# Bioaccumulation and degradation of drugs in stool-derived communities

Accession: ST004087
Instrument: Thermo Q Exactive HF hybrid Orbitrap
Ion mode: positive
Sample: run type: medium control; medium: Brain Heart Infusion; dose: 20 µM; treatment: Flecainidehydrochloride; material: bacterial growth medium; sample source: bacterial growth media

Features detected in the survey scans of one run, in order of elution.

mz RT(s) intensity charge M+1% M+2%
568.274 149 7.0e5 - - -
354.200 149 6.9e5 - - -
224.176 149 6.2e5 - - -
105.037 149 6.0e5 - - -
156.077 149 5.1e5 - - -
316.151 149 3.5e5 - - -
225.121 150 2.8e6 1 10 -
551.300 150 1.7e6 2 59 -
243.134 150 1.5e6 1 13 -
573.282 150 1.5e6 2 56 -
708.381 150 1.4e6 1 32 -
222.121 150 1.2e6 - - -
328.139 150 1.1e6 1 20 -
89.071 150 1.1e6 - - -
181.058 150 9.1e5 - - -
134.113 150 8.2e5 - - -
562.792 150 5.0e5 - - -
194.022 150 5.0e5 - - -
588.303 150 4.2e5 - - -
146.165 150 3.9e5 - - -
798.349 150 3.4e5 - - -
247.103 150 1.7e6 1 9 -
124.087 150 1.6e6 - - -
607.275 150 1.4e6 2 69 -
730.362 150 1.2e6 - - -
525.267 150 1.1e6 1 24 -
641.269 150 7.9e5 2 66 -
267.072 150 7.6e5 - - -
245.090 150 7.6e5 - - -
259.103 150 7.5e5 - - -
201.087 150 6.6e5 - - -
335.059 150 5.7e5 - - -
675.263 150 5.5e5 2 82 -
709.257 150 4.2e5 - - -
866.336 150 3.6e5 - - -
403.046 150 3.6e5 - - -
327.091 150 3.3e5 - - -
245.051 151 3.2e6 - - -
104.070 151 3.0e6 - - -
313.038 151 2.4e6 - - -
381.026 151 1.6e6 - - -
547.249 151 1.4e6 1 22 -
770.851 151 8.9e5 - - -
350.121 151 8.3e5 - - -
449.013 151 6.0e5 - - -
165.014 151 5.1e5 - - -
497.995 151 4.6e5 - - -
565.982 151 4.0e5 - - -
498.902 151 4.5e6 - - -
362.020 151 3.7e6 - - -
501.988 151 3.4e6 1 11 -
566.889 151 2.7e6 - - -
294.033 151 2.2e6 - - -
569.975 151 1.8e6 - - -
634.876 151 1.7e6 - - -
176.066 151 1.2e6 - - -
702.864 151 1.2e6 - - -
437.086 151 1.2e6 - - -
136.076 151 1.2e6 - - -
301.111 151 1.1e6 - - -
315.090 151 1.1e6 - - -
637.963 151 1.1e6 - - -
165.055 151 9.5e5 - - -
430.008 151 9.2e5 - - -
705.950 151 7.7e5 - - -
573.061 151 7.6e5 - - -
505.074 151 7.3e5 - - -
838.839 151 7.2e5 - - -
383.078 151 7.1e5 - - -
369.099 151 6.9e5 - - -
236.112 151 5.5e5 - - -
215.127 151 5.4e5 - - -
703.304 151 5.4e5 - - -
773.937 151 5.0e5 - - -
569.231 151 4.6e5 - - -
455.225 151 4.6e5 - - -
203.077 151 4.1e5 - - -
86.060 152 4.5e6 - - -
73.085 152 2.4e6 - - -
170.100 152 1.2e6 - - -
119.084 152 1.1e6 - - -
132.003 152 8.7e5 - - -
105.043 152 8.1e5 - - -
523.212 152 5.3e5 - - -
117.728 152 4.8e5 - - -
306.075 152 4.2e5 - - -
738.401 152 3.5e5 - - -
163.047 152 3.5e5 - - -
146.118 152 4.6e6 1 8 -
126.137 152 4.2e6 - - -
185.115 152 2.0e6 1 10 -
236.072 152 1.6e6 - - -
399.235 152 9.1e5 - - -
206.040 152 7.1e5 - - -
345.101 152 6.7e5 - - -
80.131 152 6.7e5 - - -
218.152 152 5.7e5 - - -
381.062 152 5.3e5 - - -
449.050 152 4.4e5 - - -
338.119 152 4.3e5 - - -
577.227 152 4.1e5 - - -
301.075 152 2.4e6 - - -
499.178 152 1.8e6 1 26 -
180.074 152 1.6e6 - - -
369.062 152 1.3e6 - - -
277.114 152 1.1e6 - - -
376.187 152 9.9e5 1 22 -
521.160 152 9.5e5 - - -
513.951 152 9.4e5 - - -
491.250 152 9.1e5 - - -
363.997 152 7.4e5 - - -
581.939 152 6.9e5 - - -
275.062 152 6.0e5 - - -
589.147 152 5.5e5 - - -
437.050 152 5.4e5 - - -
431.985 152 5.2e5 - - -
541.168 152 5.0e5 - - -
528.303 152 4.5e5 - - -
304.124 152 4.4e5 - - -
274.028 152 4.4e5 - - -
424.217 152 4.3e5 - - -
402.124 152 4.1e5 - - -
413.088 152 3.8e5 - - -
150.998 152 3.7e5 - - -
265.060 152 3.6e5 - - -
192.024 152 3.3e5 - - -
148.035 153 3.4e6 - - -
228.022 153 3.1e6 - - -
377.976 153 2.8e6 - - -
296.010 153 2.4e6 - - -
497.204 153 1.8e6 1 21 -
445.964 153 1.5e6 - - -
216.022 153 1.4e6 - - -
279.134 153 1.3e6 - - -
274.176 153 9.1e5 - - -
402.235 153 7.9e5 - - -
263.098 153 7.1e5 - - -
284.010 153 6.9e5 - - -
313.075 153 6.7e5 - - -
330.140 153 6.6e5 - - -
513.232 153 6.4e5 - - -
555.245 153 6.3e5 1 30 -
519.186 153 6.1e5 - - -
340.185 153 5.8e5 - - -
338.170 153 5.3e5 - - -
394.159 153 4.9e5 - - -
80.050 153 4.8e5 - - -
398.127 153 4.3e5 - - -
393.211 153 3.7e5 - - -
475.223 153 2.7e6 1 28 -
255.132 153 1.8e6 - - -
249.085 153 9.4e5 - - -
209.092 153 9.1e5 - - -
296.159 153 8.5e5 - - -
379.047 153 6.9e5 - - -
461.014 153 6.1e5 - - -
356.180 153 6.0e5 - - -
467.176 153 4.4e5 - - -
300.120 153 3.2e5 - - -
477.196 154 4.7e6 1 29 -
221.096 154 2.0e6 - - -
311.059 154 1.9e6 - - -
272.161 154 1.4e6 - - -
84.081 154 1.3e6 - - -
225.035 154 1.0e6 - - -
318.203 154 9.1e5 - - -
393.026 154 8.8e5 - - -
380.143 154 8.6e5 - - -
523.202 154 7.8e5 - - -
593.254 154 7.3e5 - - -
372.177 154 7.3e5 - - -
536.270 154 6.5e5 - - -
68.050 154 6.4e5 - - -
384.112 154 6.1e5 - - -
382.195 154 5.9e5 - - -
215.040 154 5.8e5 - - -
299.059 154 5.7e5 - - -
374.229 154 5.4e5 - - -
173.092 154 5.4e5 - - -
597.289 154 4.7e5 - - -
373.159 154 4.6e5 - - -
184.095 154 3.9e6 - - -
69.034 154 3.7e6 - - -
354.077 154 3.1e6 1 13 -
325.039 154 2.8e6 - - -
247.080 154 2.7e6 - - -
227.103 154 2.5e6 - - -
205.068 154 2.4e6 - - -
530.234 154 2.1e6 1 22 -
199.108 154 2.1e6 - - -
303.056 154 2.1e6 - - -
358.161 154 1.5e6 - - -
626.280 154 1.5e6 1 35 -
501.220 154 1.4e6 1 19 -
231.098 154 1.3e6 - - -
360.213 154 1.3e6 - - -
571.272 154 1.2e6 - - -
316.187 154 1.2e6 - - -
514.287 154 1.1e6 - - -
229.155 154 1.1e6 - - -
138.053 154 1.1e6 - - -
186.087 154 8.8e5 - - -
243.077 154 8.5e5 - - -
126.022 154 8.1e5 - - -
271.040 154 6.4e5 - - -
328.151 154 6.4e5 - - -
552.216 154 6.0e5 - - -
244.093 154 5.4e5 - - -
143.118 154 5.4e5 - - -
264.108 154 5.3e5 - - -
344.146 154 4.7e5 - - -
324.059 154 4.7e5 - - -
252.096 154 4.7e5 - - -
375.188 154 4.5e5 - - -
318.148 154 4.5e5 - - -
116.422 154 4.4e5 - - -
429.198 154 3.9e5 - - -
546.259 154 3.7e5 - - -
340.131 154 3.6e5 - - -
100.076 154 2.2e6 - - -
101.060 154 2.2e6 - - -
433.242 154 1.9e6 1 29 -
167.082 154 1.8e6 - - -
277.090 154 1.4e6 - - -
628.330 154 9.2e5 - - -
518.246 154 8.8e5 - - -
326.170 154 7.8e5 - - -
431.188 154 6.8e5 - - -
445.193 154 6.8e5 - - -
650.312 154 6.6e5 - - -
418.146 154 5.8e5 - - -
212.092 154 4.8e5 - - -
225.098 155 4.5e6 1 8 -
312.153 155 3.0e6 - - -
316.137 155 3.0e6 - - -
229.118 155 2.6e6 - - -
371.229 155 2.1e6 - - -
327.117 155 2.1e6 - - -
282.143 155 1.9e6 - - -
274.091 155 1.8e6 - - -
365.180 155 1.8e6 - - -
326.182 155 1.1e6 - - -
379.196 155 9.8e5 - - -
477.238 155 8.8e5 - - -
405.213 155 7.5e5 - - -
245.150 155 7.2e5 - - -
275.101 155 7.0e5 - - -
499.220 155 6.9e5 - - -
197.053 155 5.4e5 - - -
358.197 155 5.3e5 - - -
575.317 155 4.9e5 - - -
348.160 155 4.5e5 - - -
383.229 155 4.1e5 - - -
242.150 155 3.7e5 - - -
356.145 155 3.8e6 1 17 -
706.375 155 3.5e6 1 44 -
295.129 155 2.9e6 - - -
354.165 155 1.8e6 - - -
359.229 155 1.7e6 - - -
557.819 155 1.6e6 2 48 -
325.148 155 1.6e6 - - -
607.307 155 1.6e6 - - -
276.144 155 1.3e6 - - -
236.998 155 1.3e6 - - -
378.127 155 1.3e6 - - -
330.130 155 1.2e6 - - -
553.335 155 1.1e6 1 32 -
381.211 155 9.9e5 - - -
132.077 155 9.6e5 - - -
342.164 155 9.4e5 - - -
510.233 155 9.3e5 - - -
452.248 155 8.2e5 - - -
281.113 155 8.0e5 - - -
368.180 155 7.6e5 - - -
280.129 155 7.1e5 - - -
88.113 155 7.0e5 - - -
417.234 155 7.0e5 - - -
153.066 155 6.9e5 - - -
329.219 155 6.7e5 - - -
339.165 155 5.9e5 - - -
380.182 155 5.8e5 - - -
677.398 155 5.5e5 - - -
224.092 155 4.7e5 - - -
305.135 155 4.7e5 - - -
647.388 155 4.5e5 - - -
462.234 155 3.8e5 - - -
144.102 156 4.8e6 - - -
253.119 156 4.5e6 1 13 -
488.251 156 4.1e6 1 32 -
79.022 156 3.8e6 - - -
346.198 156 3.3e6 1 16 -
329.182 156 2.6e6 - - -
690.344 156 2.2e6 1 42 -
148.097 156 2.1e6 - - -
310.176 156 2.0e6 - - -
281.074 156 1.8e6 - - -
330.166 156 1.8e6 - - -
728.305 156 1.6e6 1 39 -
291.155 156 1.0e6 - - -
472.205 156 1.0e6 - - -
334.197 156 9.6e5 - - -
218.114 156 8.7e5 - - -
174.087 156 8.3e5 - - -
561.286 156 8.3e5 - - -
198.097 156 7.7e5 - - -
377.192 156 7.7e5 - - -
111.590 156 7.7e5 - - -
347.156 156 7.6e5 - - -
421.256 156 7.4e5 - - -
479.298 156 6.8e5 - - -
215.016 156 6.0e5 - - -
422.214 156 5.6e5 - - -
229.129 156 5.4e5 - - -
324.155 156 5.2e5 - - -
160.097 156 4.7e5 - - -
273.145 156 4.0e5 - - -
654.310 156 3.7e5 - - -
180.087 156 3.6e5 - - -
451.217 156 3.5e5 - - -
367.196 156 3.5e5 - - -
284.161 156 3.4e5 - - -
134.081 156 4.0e6 - - -
207.080 156 3.6e6 - - -
251.106 156 2.8e6 - - -
102.055 156 1.5e6 - - -
213.124 156 1.3e6 - - -
430.267 156 8.9e5 - - -
395.203 156 8.9e5 - - -
470.334 156 8.6e5 - - -
144.066 156 6.3e5 - - -
365.193 156 6.1e5 - - -
333.156 156 5.8e5 - - -
447.260 156 5.8e5 - - -
375.224 156 5.2e5 - - -
542.246 156 5.1e5 - - -
401.240 156 4.0e5 - - -
139.098 156 3.9e5 - - -
322.143 156 3.6e5 - - -
190.107 156 2.1e6 - - -
345.213 156 1.7e6 - - -
391.198 156 1.5e6 - - -
148.043 156 1.3e6 - - -
664.328 156 1.3e6 - - -
776.347 156 1.1e6 1 40 -
293.113 156 6.3e5 - - -
429.235 156 6.2e5 - - -
739.434 156 5.9e5 - - -
88.076 156 5.6e5 - - -
227.139 156 4.9e5 - - -
164.136 156 4.8e5 - - -
378.169 156 4.1e5 - - -
431.250 156 4.0e5 - - -
557.330 156 3.9e5 - - -
393.235 156 3.2e5 - - -
129.102 157 4.1e6 - - -
127.050 157 3.4e6 - - -
454.266 157 3.1e6 1 21 -
90.055 157 3.0e6 - - -
304.187 157 2.8e6 - - -
351.177 157 2.5e6 1 16 14
343.198 157 2.2e6 1 20 -
197.090 157 2.0e6 - - -
373.208 157 1.4e6 - - -
157.097 157 1.0e6 - - -
337.161 157 9.7e5 - - -
413.240 157 8.7e5 - - -
368.230 157 8.3e5 - - -
471.189 157 8.3e5 - - -
471.220 157 7.4e5 - - -
288.119 157 6.9e5 - - -
405.180 157 6.5e5 - - -
527.319 157 6.2e5 - - -
184.072 157 6.1e5 - - -
240.134 157 5.9e5 - - -
298.138 157 5.8e5 - - -
310.140 157 5.8e5 - - -
472.277 157 4.6e5 - - -
417.192 157 4.4e5 - - -
148.061 157 4.0e5 - - -
122.081 157 3.9e5 - - -
419.244 157 3.9e5 - - -
497.254 157 3.3e5 - - -
217.082 157 3.8e6 - - -
283.127 157 3.6e6 1 11 -
312.111 157 2.8e6 1 17 -
385.220 157 2.7e6 1 16 -
603.314 157 2.6e6 1 33 8
401.287 157 2.6e6 1 18 -
387.272 157 2.5e6 1 18 -
578.250 157 2.4e6 1 31 -
258.145 157 2.3e6 - - -
302.171 157 2.1e6 - - -
447.245 157 1.2e6 - - -
594.325 157 1.0e6 - - -
632.323 157 1.0e6 - - -
355.198 157 9.9e5 - - -
285.145 157 9.8e5 - - -
776.426 157 8.8e5 2 83 -
366.178 157 8.6e5 - - -
568.273 157 6.6e5 - - -
